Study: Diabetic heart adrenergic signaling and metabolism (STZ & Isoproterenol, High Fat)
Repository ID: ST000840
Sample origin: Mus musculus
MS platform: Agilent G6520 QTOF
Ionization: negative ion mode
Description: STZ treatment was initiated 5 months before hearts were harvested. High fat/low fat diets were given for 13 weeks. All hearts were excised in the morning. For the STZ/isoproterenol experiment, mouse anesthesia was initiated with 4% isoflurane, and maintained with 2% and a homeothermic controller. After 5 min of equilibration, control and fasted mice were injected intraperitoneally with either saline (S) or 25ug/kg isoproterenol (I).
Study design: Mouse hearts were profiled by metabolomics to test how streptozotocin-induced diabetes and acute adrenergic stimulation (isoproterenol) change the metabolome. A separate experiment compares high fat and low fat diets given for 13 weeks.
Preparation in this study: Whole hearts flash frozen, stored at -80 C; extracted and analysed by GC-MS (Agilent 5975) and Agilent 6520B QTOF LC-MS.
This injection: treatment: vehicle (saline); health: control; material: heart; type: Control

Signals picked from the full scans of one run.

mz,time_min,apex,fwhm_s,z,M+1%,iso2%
444.115,10.20,8.3e2,8,-,-,-
252.821,10.21,1.2e3,25,-,-,-
937.972,10.21,9.0e2,19,-,-,-
747.489,10.21,8.9e2,25,-,-,-
913.541,10.21,8.4e2,35,1,42,-
181.999,10.23,1.9e3,16,-,-,-
132.913,10.23,1.3e3,27,-,-,-
790.504,10.23,9.2e2,18,-,-,-
269.968,10.23,8.8e2,23,-,-,-
415.784,10.25,8.2e2,29,-,-,-
125.998,10.26,1.3e3,16,-,-,-
367.231,10.26,9.4e2,12,-,-,-
991.923,10.26,8.2e2,49,-,-,-
214.036,10.28,3.1e3,43,-,-,-
110.066,10.28,1.5e3,33,-,-,-
367.228,10.28,1.2e3,19,-,-,-
325.021,10.30,1.3e3,18,-,-,-
271.989,10.30,1.1e3,20,-,-,-
738.481,10.30,8.8e2,93,-,-,-
134.889,10.31,4.4e3,33,-,-,-
792.525,10.31,1.5e3,129,-,-,-
360.111,10.31,1.5e3,10,-,-,-
776.527,10.31,1.4e3,30,-,-,-
325.017,10.31,1.1e3,20,-,-,-
560.572,10.33,1.7e3,18,-,-,-
150.879,10.34,4.5e3,28,-,-,-
441.117,10.34,4.3e3,28,-,-,-
872.539,10.34,1.1e3,33,-,-,-
355.828,10.34,1.1e3,33,-,-,-
835.506,10.34,9.2e2,35,1,66,-
136.885,10.36,1.8e3,31,-,-,-
96.917,10.36,1.1e3,27,-,-,-
125.000,10.36,1.1e3,15,-,-,-
888.530,10.38,3.2e3,34,-,-,-
764.489,10.38,1.4e3,74,-,-,-
324.748,10.38,1.3e3,19,-,-,-
201.077,10.38,1.0e3,7,-,-,-
821.459,10.38,1.0e3,36,1,70,-
209.014,10.38,9.3e2,14,-,-,-
442.662,10.39,1.7e3,18,-,-,-
442.119,10.39,1.6e3,29,-,-,-
986.448,10.39,1.5e3,23,-,-,-
819.541,10.39,1.3e3,43,-,-,-
231.058,10.39,1.1e3,11,-,-,-
257.914,10.39,9.3e2,13,-,-,-
231.119,10.39,8.0e2,7,-,-,-
328.743,10.41,1.8e3,19,3,30,-
959.945,10.41,1.6e3,52,1,24,-
208.835,10.41,1.6e3,16,-,-,-
215.025,10.41,1.5e3,26,-,-,-
1001.435,10.41,1.5e3,28,1,73,-
794.399,10.41,1.1e3,13,-,-,-
212.829,10.41,1.1e3,18,-,-,-
703.469,10.41,1.0e3,25,-,-,-
777.532,10.41,9.3e2,87,-,-,-
1061.387,10.41,8.8e2,25,1,59,-
219.072,10.41,8.2e2,6,-,-,-
152.876,10.43,4.3e3,26,-,-,-
247.031,10.43,2.7e3,19,-,-,-
272.784,10.43,2.3e3,18,-,-,-
312.896,10.43,2.2e3,12,-,-,-
820.455,10.43,1.6e3,20,-,-,-
154.873,10.43,1.6e3,28,-,-,-
135.023,10.43,1.5e3,12,-,-,-
562.568,10.43,1.4e3,19,-,-,-
229.073,10.43,1.2e3,6,-,-,-
564.567,10.43,1.1e3,16,-,-,-
330.741,10.43,1.0e3,11,-,-,-
210.921,10.43,9.2e2,18,-,-,-
890.517,10.43,8.9e2,126,-,-,-
443.115,10.44,2.2e3,27,1,41,-
444.658,10.44,2.0e3,16,-,-,-
504.613,10.44,1.8e3,16,-,-,-
861.521,10.44,1.5e3,32,-,-,-
446.654,10.44,1.4e3,16,-,-,-
198.950,10.44,1.3e3,11,-,-,-
558.574,10.44,1.3e3,18,-,-,-
249.027,10.44,1.3e3,27,-,-,-
822.440,10.44,8.5e2,15,-,-,-
174.074,10.44,8.5e2,7,-,-,-
259.909,10.44,8.3e2,13,-,-,-
911.534,10.46,4.0e3,39,1,60,-
232.109,10.46,3.7e3,9,-,-,-
258.909,10.46,3.4e3,15,-,-,-
926.491,10.46,3.1e3,27,1,56,83
944.482,10.46,2.6e3,30,1,94,46
210.832,10.46,2.0e3,20,-,-,-
208.924,10.46,1.9e3,18,-,-,-
818.541,10.46,1.9e3,96,-,-,-
502.615,10.46,1.9e3,18,-,-,-
500.617,10.46,1.5e3,17,-,-,-
336.082,10.46,1.4e3,10,-,-,-
345.075,10.46,1.1e3,25,-,-,-
506.607,10.46,1.1e3,12,-,-,-
162.831,10.46,9.4e2,19,-,-,-
987.448,10.46,8.9e2,26,1,94,-
326.746,10.48,2.3e3,19,-,-,-
195.035,10.48,1.7e3,10,-,-,-
232.914,10.48,1.6e3,18,-,-,-
1003.434,10.48,1.3e3,26,1,53,39
